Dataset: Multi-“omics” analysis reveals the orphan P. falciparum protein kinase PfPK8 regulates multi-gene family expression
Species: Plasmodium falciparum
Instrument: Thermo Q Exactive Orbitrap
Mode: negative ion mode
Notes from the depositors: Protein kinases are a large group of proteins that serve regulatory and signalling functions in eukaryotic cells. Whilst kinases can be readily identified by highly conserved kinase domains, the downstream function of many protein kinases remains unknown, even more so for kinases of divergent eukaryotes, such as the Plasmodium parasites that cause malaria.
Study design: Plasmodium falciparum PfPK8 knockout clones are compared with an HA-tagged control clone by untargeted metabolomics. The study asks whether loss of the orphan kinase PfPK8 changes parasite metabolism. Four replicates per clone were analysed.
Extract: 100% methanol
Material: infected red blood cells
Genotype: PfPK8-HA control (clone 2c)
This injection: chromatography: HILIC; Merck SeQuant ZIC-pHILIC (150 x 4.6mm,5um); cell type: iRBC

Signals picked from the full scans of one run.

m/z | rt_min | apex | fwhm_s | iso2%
160.935 | 26.91 | 1.8e5 | 23 | -
116.945 | 26.91 | 9.7e4 | 10 | -
776.597 | 26.91 | 6.9e4 | 19 | -
852.509 | 26.91 | 6.4e4 | 19 | -
236.893 | 26.91 | 5.3e4 | 20 | -
790.510 | 26.91 | 5.1e4 | 13 | -
198.886 | 26.91 | 4.6e4 | 8 | -
300.860 | 26.92 | 1.9e5 | 17 | -
400.816 | 26.92 | 1.7e5 | 14 | -
162.954 | 26.92 | 1.4e5 | 22 | -
598.732 | 26.92 | 1.1e5 | 14 | -
624.665 | 26.92 | 7.4e4 | 6 | -
505.730 | 26.92 | 7.4e4 | 16 | -
587.708 | 26.92 | 5.7e4 | 5 | -
487.751 | 26.92 | 5.3e4 | 6 | -
244.911 | 26.92 | 5.3e4 | 13 | -
486.752 | 26.92 | 4.8e4 | 8 | -
536.730 | 26.94 | 4.1e5 | 17 | -
116.968 | 26.94 | 4.0e5 | 8 | -
116.951 | 26.94 | 3.3e5 | 18 | -
676.641 | 26.94 | 1.7e5 | 19 | -
240.857 | 26.94 | 1.6e5 | 14 | -
156.939 | 26.94 | 1.0e5 | 48 | -
774.599 | 26.94 | 1.0e5 | 13 | -
172.917 | 26.94 | 8.7e4 | 68 | -
185.112 | 26.94 | 7.6e4 | 121 | -
174.924 | 26.94 | 7.1e4 | 16 | -
154.930 | 26.94 | 6.8e4 | 8 | -
160.927 | 26.94 | 6.3e4 | 8 | -
238.878 | 26.94 | 5.9e4 | 7 | -
713.600 | 26.94 | 5.5e4 | 16 | -
725.623 | 26.94 | 4.6e4 | 9 | -
294.826 | 26.96 | 4.0e5 | 15 | -
89.024 | 26.96 | 2.5e5 | 55 | -
432.738 | 26.96 | 2.4e5 | 14 | -
160.938 | 26.96 | 2.1e5 | 12 | -
498.774 | 26.96 | 1.4e5 | 16 | -
714.597 | 26.96 | 1.3e5 | 19 | -
95.985 | 26.96 | 1.3e5 | 17 | -
392.784 | 26.96 | 1.2e5 | 13 | -
98.949 | 26.96 | 1.2e5 | 16 | -
256.870 | 26.96 | 9.9e4 | 15 | -
738.641 | 26.96 | 7.6e4 | 19 | -
836.599 | 26.96 | 7.5e4 | 20 | -
605.688 | 26.96 | 6.3e4 | 18 | -
838.598 | 26.96 | 6.0e4 | 11 | -
724.622 | 26.96 | 5.9e4 | 7 | -
516.683 | 26.96 | 5.6e4 | 10 | -
169.098 | 26.96 | 5.4e4 | 37 | -
557.708 | 26.96 | 4.9e4 | 7 | -
678.640 | 26.96 | 4.9e4 | 12 | -
912.513 | 26.96 | 4.7e4 | 15 | -
754.551 | 26.96 | 4.7e4 | 7 | -
512.685 | 26.97 | 4.2e5 | 18 | -
474.729 | 26.97 | 3.5e5 | 18 | 48
674.643 | 26.97 | 2.7e5 | 18 | -
612.642 | 26.97 | 2.4e5 | 17 | 56
139.976 | 26.97 | 2.2e5 | 20 | -
514.682 | 26.97 | 2.1e5 | 15 | -
525.707 | 26.97 | 1.1e5 | 17 | -
750.554 | 26.97 | 9.3e4 | 20 | 73
890.466 | 26.97 | 7.4e4 | 8 | -
694.621 | 26.97 | 7.3e4 | 18 | -
378.770 | 26.97 | 7.2e4 | 14 | -
814.553 | 26.97 | 7.2e4 | 19 | -
320.823 | 26.97 | 7.1e4 | 11 | -
888.467 | 26.97 | 6.6e4 | 20 | -
644.643 | 26.97 | 6.0e4 | 16 | -
455.752 | 26.97 | 5.9e4 | 11 | -
914.509 | 26.97 | 5.6e4 | 12 | -
296.824 | 26.97 | 5.5e4 | 8 | -
756.621 | 26.97 | 5.4e4 | 9 | -
456.751 | 26.97 | 5.4e4 | 13 | -
570.651 | 26.97 | 5.2e4 | 10 | -
693.622 | 26.97 | 4.8e4 | 7 | -
698.688 | 26.97 | 4.7e4 | 13 | -
362.860 | 26.97 | 4.6e4 | 9 | -
172.926 | 26.99 | 4.0e5 | 19 | -
636.688 | 26.99 | 2.3e5 | 20 | 73
574.686 | 26.99 | 2.2e5 | 20 | 58
538.729 | 26.99 | 1.9e5 | 16 | -
650.597 | 26.99 | 1.5e5 | 19 | -
242.895 | 26.99 | 1.3e5 | 15 | -
101.024 | 26.99 | 9.0e4 | 108 | -
652.594 | 26.99 | 8.9e4 | 20 | -
340.814 | 26.99 | 8.0e4 | 11 | -
440.771 | 26.99 | 6.5e4 | 15 | -
600.730 | 26.99 | 5.7e4 | 10 | -
500.774 | 26.99 | 5.2e4 | 18 | -
212.942 | 26.99 | 5.0e4 | 19 | -
184.908 | 26.99 | 4.8e4 | 7 | -
134.916 | 26.99 | 4.5e4 | 7 | -
254.872 | 27.01 | 4.2e5 | 15 | -
130.975 | 27.01 | 1.6e5 | 24 | -
360.862 | 27.01 | 1.5e5 | 15 | -
262.903 | 27.01 | 1.5e5 | 16 | -
568.652 | 27.01 | 9.7e4 | 13 | -
524.708 | 27.01 | 9.5e4 | 18 | -
850.510 | 27.01 | 7.4e4 | 21 | -
102.963 | 27.01 | 7.2e4 | 14 | -
200.921 | 27.01 | 6.8e4 | 17 | -
643.643 | 27.01 | 6.7e4 | 20 | -
112.999 | 27.01 | 5.9e4 | 6 | -
394.781 | 27.01 | 5.4e4 | 14 | -
744.598 | 27.01 | 4.9e4 | 7 | -
876.556 | 27.01 | 4.8e4 | 12 | -
712.599 | 27.02 | 1.8e5 | 19 | -
236.887 | 27.02 | 1.5e5 | 11 | -
812.555 | 27.02 | 1.1e5 | 20 | -
736.644 | 27.02 | 1.1e5 | 22 | -
134.970 | 27.02 | 8.9e4 | 27 | -
555.708 | 27.02 | 7.7e4 | 16 | -
506.729 | 27.02 | 6.2e4 | 16 | -
198.925 | 27.02 | 6.0e4 | 17 | -
594.664 | 27.02 | 6.0e4 | 13 | -
91.040 | 27.02 | 4.8e4 | 117 | -
625.664 | 27.04 | 6.9e4 | 19 | -
606.686 | 27.04 | 6.5e4 | 19 | -
88.040 | 27.04 | 5.7e4 | 110 | -
160.968 | 27.06 | 8.9e4 | 9 | -
656.665 | 27.06 | 6.4e4 | 14 | -
261.909 | 27.06 | 4.7e4 | 10 | -
593.665 | 27.06 | 4.7e4 | 6 | -
655.667 | 27.06 | 4.6e4 | 13 | -
675.643 | 27.08 | 8.7e4 | 19 | -
112.993 | 27.09 | 1.5e5 | 7 | -
116.948 | 27.13 | 1.4e5 | 9 | -
112.994 | 27.14 | 1.9e5 | 19 | -
160.963 | 27.19 | 7.9e4 | 7 | -
112.977 | 27.27 | 1.4e5 | 10 | -
480.737 | 27.32 | 4.8e4 | 15 | -
398.792 | 27.38 | 5.0e4 | 15 | -
342.825 | 27.40 | 9.4e4 | 19 | -
278.878 | 27.43 | 5.6e4 | 28 | -
260.880 | 27.49 | 1.3e5 | 31 | -
326.851 | 27.49 | 7.0e4 | 28 | -
112.996 | 27.53 | 1.3e5 | 10 | -
112.972 | 27.53 | 5.7e4 | 9 | -
89.024 | 27.57 | 1.9e5 | 5 | -
238.888 | 27.63 | 6.0e4 | 33 | -
262.904 | 27.64 | 6.1e4 | 25 | -
204.913 | 27.68 | 2.6e5 | 32 | -
89.024 | 27.68 | 2.0e5 | 9 | -
184.968 | 27.68 | 7.8e4 | 26 | -
140.978 | 27.68 | 7.2e4 | 26 | -
90.971 | 27.70 | 1.0e5 | 38 | -
112.994 | 27.72 | 1.8e5 | 12 | -
222.913 | 27.72 | 5.8e4 | 24 | -
244.906 | 27.74 | 9.4e4 | 27 | -
188.939 | 27.74 | 8.9e4 | 20 | -
140.966 | 27.74 | 6.2e4 | 25 | -
156.943 | 27.74 | 5.9e4 | 20 | -
206.950 | 27.74 | 5.1e4 | 20 | -
122.968 | 27.76 | 8.4e4 | 28 | -
180.958 | 27.76 | 5.2e4 | 19 | -
310.878 | 27.76 | 5.0e4 | 23 | -
112.975 | 27.78 | 1.2e5 | 9 | -
221.082 | 27.83 | 2.4e5 | 24 | -
112.996 | 27.85 | 1.3e5 | 12 | -
98.967 | 27.85 | 7.9e4 | 11 | -
242.176 | 27.85 | 5.3e4 | 8 | -
164.021 | 27.87 | 8.8e4 | 11 | -
236.106 | 27.89 | 2.3e5 | 11 | -
220.147 | 27.89 | 9.9e4 | 11 | -
207.139 | 27.89 | 6.8e4 | 16 | -
162.940 | 27.89 | 4.8e4 | 8 | -
119.050 | 27.89 | 4.5e4 | 70 | -
216.981 | 27.90 | 1.7e5 | 13 | -
356.172 | 27.90 | 1.3e5 | 8 | -
215.165 | 27.90 | 7.1e4 | 13 | -
171.984 | 27.90 | 6.5e4 | 12 | -
158.127 | 27.90 | 5.3e4 | 16 | -
112.979 | 27.92 | 1.7e5 | 12 | -
107.987 | 27.92 | 1.4e5 | 16 | -
101.981 | 27.92 | 5.1e4 | 9 | -
137.024 | 27.94 | 8.1e4 | 18 | -
98.025 | 27.94 | 5.1e4 | 20 | -
151.040 | 27.95 | 7.9e4 | 16 | -
181.072 | 27.97 | 1.8e5 | 17 | -
113.036 | 27.97 | 5.7e4 | 19 | -
432.246 | 27.97 | 5.4e4 | 12 | -
112.994 | 27.99 | 2.2e5 | 9 | -
96.977 | 28.00 | 5.8e4 | 10 | -
112.977 | 28.04 | 4.2e5 | 8 | -
114.936 | 28.04 | 2.8e5 | 4 | -
115.040 | 28.04 | 1.1e5 | 117 | -
95.980 | 28.04 | 7.6e4 | 15 | -
168.050 | 28.04 | 6.1e4 | 12 | -
96.970 | 28.06 | 3.0e5 | 33 | -
112.993 | 28.06 | 2.5e5 | 10 | -
524.860 | 28.06 | 5.8e4 | 9 | -
158.082 | 28.07 | 5.3e4 | 66 | -
149.082 | 28.07 | 5.2e4 | 19 | -
112.999 | 28.09 | 8.9e4 | 11 | -
386.238 | 28.09 | 7.5e4 | 23 | -
145.051 | 28.09 | 6.3e4 | 7 | -
165.041 | 28.09 | 5.9e4 | 8 | -
103.015 | 28.10 | 8.5e4 | 74 | -
127.040 | 28.12 | 8.9e4 | 49 | -
167.058 | 28.12 | 8.6e4 | 16 | -
164.072 | 28.12 | 5.8e4 | 6 | -
133.087 | 28.12 | 5.0e4 | 23 | -
170.093 | 28.12 | 4.7e4 | 11 | -
131.091 | 28.14 | 8.0e4 | 123 | -
392.299 | 28.14 | 5.3e4 | 12 | -
288.157 | 28.15 | 9.0e4 | 29 | -
227.177 | 28.17 | 4.4e5 | 6 | -
255.204 | 28.17 | 3.5e5 | 5 | -
235.121 | 28.17 | 2.9e5 | 21 | -
112.996 | 28.17 | 2.5e5 | 7 | -
255.269 | 28.17 | 2.3e5 | 6 | -
227.232 | 28.17 | 2.0e5 | 6 | -
451.262 | 28.17 | 1.8e5 | 10 | -
225.137 | 28.17 | 1.6e5 | 6 | -
241.192 | 28.17 | 1.5e5 | 12 | -
496.327 | 28.17 | 9.3e4 | 9 | -
114.990 | 28.17 | 8.6e4 | 22 | -
99.045 | 28.17 | 8.2e4 | 13 | -
513.247 | 28.17 | 7.8e4 | 8 | -
219.175 | 28.17 | 7.0e4 | 63 | -
201.113 | 28.17 | 6.2e4 | 4 | -
89.024 | 28.18 | 3.1e5 | 43 | -
255.255 | 28.18 | 2.6e5 | 9 | -
490.306 | 28.18 | 1.1e5 | 5 | -
371.219 | 28.18 | 9.9e4 | 21 | -
284.243 | 28.18 | 7.0e4 | 14 | -
185.082 | 28.18 | 6.8e4 | 6 | -
695.507 | 28.20 | 8.0e4 | 9 | -
221.155 | 28.21 | 2.7e5 | 19 | -
321.218 | 28.21 | 1.7e5 | 15 | -
184.134 | 28.21 | 4.8e4 | 9 | -
391.297 | 28.23 | 3.0e5 | 17 | -
524.358 | 28.23 | 1.4e5 | 16 | -
144.067 | 28.23 | 1.0e5 | 86 | -
471.318 | 28.23 | 1.0e5 | 12 | -
775.473 | 28.23 | 9.0e4 | 7 | -
530.323 | 28.23 | 8.6e4 | 7 | -
155.083 | 28.23 | 7.8e4 | 17 | -
253.144 | 28.23 | 4.8e4 | 8 | -
495.323 | 28.24 | 3.3e5 | 15 | -
292.192 | 28.24 | 1.5e5 | 20 | -
199.145 | 28.24 | 1.1e5 | 32 | -
381.203 | 28.24 | 1.1e5 | 14 | -
235.170 | 28.24 | 1.0e5 | 5 | -
617.464 | 28.24 | 5.2e4 | 11 | -
207.150 | 28.26 | 2.0e5 | 9 | -
327.229 | 28.26 | 1.2e5 | 17 | -
474.314 | 28.26 | 1.0e5 | 19 | -
535.312 | 28.27 | 1.6e5 | 8 | -
159.066 | 28.27 | 1.2e5 | 14 | -
185.129 | 28.27 | 1.1e5 | 29 | -
315.229 | 28.27 | 6.4e4 | 6 | -
143.035 | 28.27 | 5.5e4 | 8 | -
481.333 | 28.27 | 5.4e4 | 13 | -
112.994 | 28.29 | 3.8e5 | 21 | -
224.166 | 28.29 | 3.5e5 | 24 | -
211.145 | 28.29 | 2.5e5 | 21 | -
368.227 | 28.29 | 1.8e5 | 11 | -
513.410 | 28.29 | 1.6e5 | 12 | -
462.246 | 28.29 | 1.5e5 | 15 | -
148.953 | 28.29 | 1.4e5 | 6 | -
206.155 | 28.29 | 1.3e5 | 8 | -
340.260 | 28.29 | 6.7e4 | 7 | -
112.979 | 28.31 | 4.1e5 | 7 | -
111.020 | 28.31 | 3.4e5 | 608 | -
270.182 | 28.31 | 2.4e5 | 15 | -
297.218 | 28.31 | 1.7e5 | 14 | -
227.238 | 28.31 | 1.4e5 | 5 | -
283.297 | 28.31 | 1.4e5 | 8 | -
223.145 | 28.31 | 1.3e5 | 15 | -
157.087 | 28.31 | 7.7e4 | 11 | -
678.562 | 28.31 | 6.9e4 | 9 | -
301.239 | 28.32 | 3.5e5 | 21 | -
125.072 | 28.32 | 1.4e5 | 20 | -
154.087 | 28.32 | 1.4e5 | 9 | -
185.105 | 28.32 | 6.3e4 | 13 | -
195.150 | 28.34 | 1.7e5 | 19 | -
215.012 | 28.34 | 7.8e4 | 13 | -
309.218 | 28.34 | 6.8e4 | 15 | -
185.155 | 28.35 | 2.8e5 | 14 | -
271.166 | 28.35 | 2.7e5 | 10 | -
461.250 | 28.35 | 1.9e5 | 7 | -
248.973 | 28.35 | 1.9e5 | 10 | -
243.196 | 28.35 | 1.8e5 | 19 | -
738.513 | 28.35 | 1.3e5 | 19 | -
112.979 | 28.37 | 3.6e5 | 7 | -
451.395 | 28.37 | 3.4e5 | 16 | -
716.526 | 28.37 | 1.2e5 | 14 | -
904.668 | 28.39 | 2.0e5 | 20 | -
677.619 | 28.39 | 1.9e5 | 12 | -
145.123 | 28.39 | 1.6e5 | 6 | -
340.203 | 28.39 | 1.5e5 | 7 | -
313.239 | 28.39 | 9.1e4 | 7 | -
339.229 | 28.39 | 8.7e4 | 20 | -
286.177 | 28.39 | 8.1e4 | 20 | -
153.092 | 28.39 | 6.5e4 | 15 | -
680.506 | 28.40 | 3.4e5 | 24 | -
285.271 | 28.40 | 2.5e5 | 7 | -
440.333 | 28.40 | 2.0e5 | 11 | -
451.831 | 28.40 | 1.9e5 | 14 | -
401.256 | 28.40 | 1.5e5 | 8 | -
1003.689 | 28.40 | 7.5e4 | 15 | -
160.077 | 28.40 | 5.8e4 | 18 | -
482.331 | 28.42 | 4.2e5 | 17 | -
966.669 | 28.42 | 2.6e5 | 23 | -
169.098 | 28.42 | 2.3e5 | 10 | -
512.346 | 28.42 | 2.0e5 | 4 | -
245.150 | 28.42 | 2.0e5 | 10 | -
755.492 | 28.42 | 1.9e5 | 6 | -
744.555 | 28.42 | 1.9e5 | 67 | -
778.523 | 28.42 | 1.8e5 | 10 | -
529.324 | 28.42 | 1.5e5 | 9 | -
255.189 | 28.42 | 1.2e5 | 11 | -
272.232 | 28.42 | 7.6e4 | 17 | -
516.332 | 28.43 | 3.3e5 | 27 | -
230.155 | 28.43 | 2.6e5 | 9 | -
490.306 | 28.43 | 2.6e5 | 19 | -
497.335 | 28.43 | 2.5e5 | 16 | -
451.245 | 28.43 | 2.3e5 | 19 | -
255.276 | 28.43 | 2.2e5 | 6 | -
228.229 | 28.43 | 2.0e5 | 13 | -
264.160 | 28.43 | 1.5e5 | 15 | -
250.145 | 28.43 | 1.3e5 | 7 | -
152.018 | 28.43 | 1.2e5 | 15 | -
524.359 | 28.45 | 8.1e4 | 10 | -
248.581 | 28.45 | 7.3e4 | 7 | -
353.201 | 28.45 | 6.1e4 | 16 | -
513.831 | 28.46 | 2.5e5 | 8 | -
471.319 | 28.46 | 1.0e5 | 19 | -
625.418 | 28.46 | 7.7e4 | 20 | -
229.156 | 28.48 | 4.0e5 | 33 | -
227.239 | 28.48 | 3.8e5 | 19 | -
693.492 | 28.48 | 2.6e5 | 28 | -
764.507 | 28.48 | 1.9e5 | 16 | -
299.234 | 28.48 | 1.6e5 | 26 | -
258.242 | 28.48 | 8.4e4 | 7 | -
112.977 | 28.49 | 3.8e5 | 8 | -
213.012 | 28.49 | 3.5e5 | 17 | -
903.665 | 28.49 | 2.8e5 | 28 | -
277.217 | 28.49 | 2.5e5 | 21 | -
657.419 | 28.49 | 2.3e5 | 7 | -
723.503 | 28.49 | 2.2e5 | 15 | -
483.319 | 28.49 | 2.1e5 | 17 | -
989.673 | 28.49 | 1.9e5 | 17 | -
230.210 | 28.49 | 9.4e4 | 16 | -
114.941 | 28.49 | 9.1e4 | 19 | -
595.419 | 28.51 | 3.5e5 | 24 | -
370.254 | 28.51 | 2.8e5 | 13 | -
229.171 | 28.51 | 2.7e5 | 13 | -
468.327 | 28.51 | 2.4e5 | 17 | -
309.174 | 28.51 | 2.1e5 | 14 | -
453.306 | 28.51 | 1.5e5 | 24 | -
473.281 | 28.51 | 1.5e5 | 9 | -
273.207 | 28.52 | 4.1e5 | 23 | -
465.308 | 28.52 | 1.9e5 | 25 | -
315.254 | 28.52 | 1.0e5 | 16 | -
112.833 | 28.52 | 6.6e4 | 29 | -
227.165 | 28.54 | 4.4e5 | 13 | -
91.022 | 28.54 | 3.7e5 | 31 | -
777.521 | 28.54 | 2.9e5 | 22 | -
248.080 | 28.54 | 2.7e5 | 9 | -
142.124 | 28.54 | 2.3e5 | 8 | -
677.620 | 28.54 | 1.7e5 | 12 | -
239.202 | 28.54 | 1.5e5 | 13 | -
256.167 | 28.54 | 1.5e5 | 20 | -
718.487 | 28.54 | 9.7e4 | 21 | -
313.238 | 28.54 | 8.7e4 | 7 | -
255.210 | 28.56 | 4.4e5 | 8 | -
269.212 | 28.56 | 4.3e5 | 20 | -
763.504 | 28.56 | 4.2e5 | 21 | -
713.474 | 28.56 | 4.0e5 | 34 | -
299.259 | 28.56 | 2.9e5 | 22 | -
198.186 | 28.56 | 2.0e5 | 12 | -
481.333 | 28.56 | 1.9e5 | 8 | -
313.164 | 28.56 | 8.7e4 | 9 | -
297.243 | 28.57 | 4.5e5 | 17 | -
137.941 | 28.57 | 3.1e5 | 16 | -
205.867 | 28.57 | 3.1e5 | 12 | -
482.831 | 28.57 | 2.0e5 | 9 | -
250.145 | 28.57 | 1.8e5 | 10 | -
455.324 | 28.57 | 1.8e5 | 30 | -
270.252 | 28.57 | 1.7e5 | 9 | -
501.329 | 28.57 | 8.9e4 | 14 | -
125.900 | 28.59 | 3.3e5 | 48 | -
717.483 | 28.59 | 3.2e5 | 18 | -
203.869 | 28.59 | 2.8e5 | 22 | -
214.833 | 28.59 | 2.4e5 | 34 | -
709.489 | 28.59 | 1.9e5 | 8 | -
266.151 | 28.59 | 1.6e5 | 7 | -
295.228 | 28.59 | 1.4e5 | 13 | -
255.277 | 28.59 | 1.3e5 | 14 | -
213.151 | 28.59 | 9.2e4 | 13 | -
255.197 | 28.60 | 3.4e5 | 8 | -
451.396 | 28.60 | 2.5e5 | 12 | -
496.307 | 28.60 | 2.3e5 | 8 | -
451.247 | 28.60 | 1.7e5 | 9 | -
187.098 | 28.60 | 8.3e4 | 9 | -
665.497 | 28.60 | 6.9e4 | 9 | -
198.059 | 28.62 | 2.5e5 | 9 | -
242.159 | 28.62 | 2.4e5 | 42 | -
